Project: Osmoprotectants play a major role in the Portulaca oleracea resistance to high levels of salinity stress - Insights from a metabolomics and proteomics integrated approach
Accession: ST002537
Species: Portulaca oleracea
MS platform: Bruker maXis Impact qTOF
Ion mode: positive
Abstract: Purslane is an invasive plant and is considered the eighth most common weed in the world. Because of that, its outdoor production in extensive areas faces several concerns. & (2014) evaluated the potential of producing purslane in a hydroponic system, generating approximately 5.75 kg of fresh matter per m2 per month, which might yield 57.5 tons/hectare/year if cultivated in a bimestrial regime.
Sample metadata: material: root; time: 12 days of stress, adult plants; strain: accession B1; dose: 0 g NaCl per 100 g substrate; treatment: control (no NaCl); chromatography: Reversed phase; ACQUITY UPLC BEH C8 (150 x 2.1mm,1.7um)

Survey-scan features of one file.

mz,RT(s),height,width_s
203.0,622,1.5e3,8
186.0,622,1.2e3,3
225.1,625,1.7e3,5
105.0,626,1.5e3,5
149.0,629,1.5e3,15
119.1,630,1.5e3,8
225.1,630,1.4e3,5
186.0,631,1.3e3,4
96.5,632,1.6e3,4
203.0,634,1.9e3,7
225.1,634,1.4e3,5
218.0,636,1.1e3,3
160.0,638,1.3e3,3
225.1,638,1.2e3,4
357.1,639,1.9e3,4
323.1,639,1.8e3,4
186.0,639,1.4e3,5
355.1,640,2.4e3,5
341.1,640,2.3e3,4
108.5,640,1.8e3,6
225.1,644,1.2e3,4
149.0,644,1.5e3,14
99.5,648,1.4e3,5
119.1,649,2.1e3,9
108.5,650,1.2e3,1
105.0,653,1.4e3,4
119.1,654,1.6e3,4
108.5,656,1.6e3,4
160.0,657,1.6e3,2
105.0,658,1.7e3,7
99.5,660,1.9e3,5
119.1,660,1.5e3,2
160.0,660,1.3e3,3
103.1,662,1.5e3,5
119.1,663,1.4e3,3
218.0,663,1.4e3,2
99.5,667,1.4e3,4
225.1,668,1.3e3,3
160.0,669,1.2e3,7
114.0,670,1.9e3,3
225.1,673,1.6e3,3
103.1,674,1.7e3,6
96.5,675,1.2e3,4
114.0,676,1.3e3,2
149.0,679,1.8e3,3
99.5,680,2.2e3,21
119.1,684,1.7e3,11
103.1,686,1.9e3,24
105.0,686,1.8e3,21
218.0,686,1.4e3,3
149.0,690,1.7e3,6
106.0,692,1.3e3,4
98.0,695,1.6e3,3
119.1,699,1.8e3,13
218.0,699,1.6e3,19
225.1,703,1.2e3,2
98.0,705,1.4e3,3
119.1,707,1.6e3,11
98.0,709,1.6e3,3
103.1,710,1.8e3,41
106.0,713,1.5e3,3
225.1,714,1.6e3,10
186.0,715,2.4e3,155
98.0,720,2.2e3,8
105.0,720,1.7e3,10
149.0,721,1.7e3,2
218.0,725,1.5e3,3
119.1,725,1.6e3,3
98.0,726,1.6e3,4
203.0,728,2.4e3,151
159.0,731,1.6e3,3
119.1,733,1.4e3,8
225.1,736,1.5e3,5
159.0,736,1.6e3,4
218.0,738,1.6e3,13
159.0,746,1.4e3,4
119.1,746,1.3e3,2
132.0,748,1.3e3,2
149.0,748,2.1e3,13
105.0,749,1.5e3,5
240.2,753,2.1e3,5
159.0,754,1.3e3,4
343.3,754,2.2e3,5
119.1,755,1.3e3,3
266.2,755,1.2e3,6
218.0,756,1.6e3,16
89.0,757,1.3e3,6
132.0,758,1.3e3,2
102.1,758,1.5e3,3
229.2,759,1.2e3,3
119.1,760,1.9e3,4
103.1,760,1.7e3,2
149.0,760,1.7e3,3
114.0,766,2.4e3,126
159.0,767,1.4e3,5
132.0,768,1.3e3,5
218.0,769,1.4e3,9
149.0,769,1.2e3,9
102.1,770,1.3e3,10
225.1,771,1.5e3,3
